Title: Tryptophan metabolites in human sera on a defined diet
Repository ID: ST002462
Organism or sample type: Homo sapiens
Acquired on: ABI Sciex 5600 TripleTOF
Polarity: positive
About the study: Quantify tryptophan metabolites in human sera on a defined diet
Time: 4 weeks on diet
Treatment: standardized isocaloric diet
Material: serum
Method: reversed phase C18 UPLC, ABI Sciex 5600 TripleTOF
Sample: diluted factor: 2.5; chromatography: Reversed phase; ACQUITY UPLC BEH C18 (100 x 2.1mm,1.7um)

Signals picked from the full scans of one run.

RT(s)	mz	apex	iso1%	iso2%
718	372.142	1.5e2	-	-
720	350.268	5.1e2	-	-
720	262.205	4.9e2	-	-
720	343.321	3.4e2	-	-
720	478.350	2.9e2	-	-
720	395.250	1.6e2	-	-
720	309.240	1.4e2	-	-
720	425.263	1.1e2	-	-
722	307.220	1.2e2	-	-
722	277.206	9.5e1	-	-
725	381.268	4.8e2	-	-
725	337.234	4.6e2	-	-
725	225.172	4.0e2	-	-
725	367.250	2.3e2	-	-
725	459.314	2.1e2	-	-
725	321.201	1.3e2	-	-
725	408.354	1.0e2	-	-
725	256.291	7.8e1	-	-
727	121.112	3.5e2	-	-
727	149.108	2.1e2	-	-
727	241.129	1.8e2	-	-
727	181.102	1.4e2	-	-
727	327.111	1.1e2	-	-
729	283.219	4.9e2	-	-
729	207.122	9.9e1	-	-
729	84.050	8.7e1	-	-
734	407.290	2.4e2	-	-
734	123.091	9.0e1	-	-
736	367.338	5.0e2	-	-
736	249.172	2.7e2	-	-
736	121.111	2.5e2	-	-
736	209.175	1.7e2	-	-
736	223.118	1.5e2	-	-
736	239.261	9.8e1	-	-
738	374.314	2.8e2	-	-
738	239.114	2.6e2	-	-
738	371.297	1.7e2	-	-
738	61.011	6.8e1	-	-
741	193.141	3.7e2	-	-
741	442.387	3.6e2	-	-
741	341.131	3.6e2	-	-
741	373.229	3.5e2	-	-
741	395.371	3.5e2	-	-
741	126.972	3.2e2	-	-
741	309.237	3.2e2	-	-
741	478.385	3.1e2	-	-
741	451.342	3.0e2	-	-
741	430.427	2.9e2	-	-
741	383.333	2.8e2	-	-
741	473.356	2.6e2	-	-
741	109.111	2.5e2	-	-
741	358.344	2.4e2	-	-
741	220.202	2.4e2	-	-
741	301.176	2.2e2	-	-
741	327.115	2.1e2	-	-
741	143.972	2.1e2	-	-
741	191.125	2.1e2	-	-
741	486.419	2.1e2	-	-
741	139.124	2.0e2	-	-
741	421.306	1.9e2	-	-
741	297.293	1.9e2	-	-
741	221.137	1.8e2	-	-
741	193.102	1.8e2	-	-
741	207.157	1.8e2	-	-
741	235.156	1.7e2	-	-
741	374.268	1.7e2	-	-
741	117.969	1.6e2	-	-
741	145.942	1.6e2	-	-
741	197.172	1.5e2	-	-
741	181.141	1.4e2	-	-
741	97.960	1.4e2	-	-
741	118.132	1.2e2	-	-
741	265.207	1.1e2	-	-
741	94.072	1.0e2	-	-
741	373.144	9.1e1	-	-
743	325.197	4.5e2	-	-
743	381.325	4.1e2	-	-
743	484.349	3.9e2	-	-
743	396.355	3.2e2	-	-
743	353.230	2.4e2	-	-
743	395.212	2.3e2	-	-
743	365.234	2.2e2	-	-
743	153.141	1.6e2	-	-
743	293.168	9.8e1	-	-
743	409.303	8.6e1	-	-
743	225.133	7.8e1	-	-
745	491.374	5.1e2	-	-
745	215.148	4.7e2	-	-
745	266.201	4.4e2	-	-
745	381.234	2.9e2	-	-
745	423.246	2.6e2	-	-
745	295.185	1.9e2	-	-
745	237.132	1.7e2	-	-
745	401.263	1.6e2	-	-
745	263.190	1.4e2	-	-
745	377.270	1.4e2	-	-
745	311.182	1.2e2	-	-
745	391.255	1.2e2	-	-
748	237.172	4.5e2	-	-
748	332.256	4.0e2	-	-
748	349.233	3.1e2	-	-
748	219.159	2.3e2	-	-
748	199.188	1.7e2	-	-
748	242.308	1.4e2	-	-
748	207.121	1.1e2	-	-
748	267.150	9.8e1	-	-
752	80.055	4.6e2	-	-
752	347.220	4.0e2	-	-
752	225.207	3.9e2	-	-
752	338.301	3.4e2	-	-
752	207.195	3.2e2	-	-
752	412.322	2.4e2	-	-
752	313.178	2.3e2	-	-
752	179.123	2.1e2	-	-
752	91.061	1.5e2	-	-
757	124.097	5.3e2	-	-
757	124.975	4.6e2	-	-
757	98.969	4.3e2	-	-
757	108.089	4.2e2	-	-
757	235.193	4.0e2	-	-
757	223.191	3.8e2	-	-
757	114.101	3.2e2	-	-
757	293.205	3.1e2	-	-
757	173.095	3.0e2	-	-
757	237.208	2.8e2	-	-
757	371.142	2.2e2	-	-
757	377.783	2.1e2	-	-
757	194.136	1.5e2	-	-
757	147.129	1.4e2	-	-
759	328.284	4.7e2	-	-
759	385.376	3.8e2	-	-
761	491.359	5.8e2	-	-
761	251.026	5.8e2	-	-
761	353.023	5.2e2	-	-
761	319.225	4.9e2	-	-
761	53.016	4.0e2	-	-
761	480.365	3.9e2	-	-
761	236.192	2.7e2	-	-
761	279.224	2.4e2	-	-
761	409.267	2.2e2	-	-
761	383.339	1.8e2	-	-
761	153.105	1.5e2	-	-
761	95.093	1.4e2	-	-
761	367.287	1.0e2	-	-
761	90.514	1.0e2	-	-
761	167.122	8.6e1	-	-
764	273.197	2.0e2	-	-
764	362.308	1.7e2	-	-
764	348.254	1.7e2	-	-
764	372.143	1.4e2	-	-
766	290.238	5.8e2	-	-
766	462.331	5.2e2	-	-
766	419.302	4.1e2	-	-
766	435.327	3.7e2	-	-
766	351.825	2.2e2	-	-
766	297.237	2.1e2	-	-
766	220.203	1.6e2	-	-
766	498.345	1.4e2	-	-
766	207.158	1.2e2	-	-
766	413.825	1.1e2	-	-
768	265.207	3.5e2	-	-
768	252.260	3.4e2	-	-
768	367.254	3.1e2	-	-
768	256.290	2.4e2	-	-
768	188.073	2.3e2	-	-
768	370.800	2.3e2	-	-
768	391.375	2.3e2	-	-
768	350.332	2.1e2	-	-
768	291.225	2.0e2	-	-
768	390.816	1.9e2	-	-
768	379.790	1.9e2	-	-
768	307.186	1.7e2	-	-
768	303.187	1.7e2	-	-
768	378.869	1.6e2	-	-
768	404.833	1.5e2	-	-
768	183.156	1.2e2	-	-
768	171.158	1.1e2	-	-
768	149.146	1.0e2	-	-
771	466.345	4.2e2	-	-
771	217.127	4.0e2	-	-
771	321.280	2.0e2	-	-
771	451.280	1.7e2	-	-
771	247.195	1.3e2	-	-
771	53.847	1.0e2	-	-
771	181.102	9.2e1	-	-
773	396.286	2.9e2	-	-
773	352.256	2.1e2	-	-
773	123.109	2.1e2	-	-
773	165.106	2.0e2	-	-
773	241.277	1.5e2	-	-
773	179.160	1.1e2	-	-
775	439.375	4.7e2	-	-
775	495.312	4.3e2	-	-
775	374.270	3.3e2	-	-
775	136.124	2.2e2	-	-
775	394.308	1.3e2	-	-
780	337.290	4.6e2	-	-
780	163.127	1.7e2	-	-
780	422.315	1.4e2	-	-
780	172.150	1.3e2	-	-
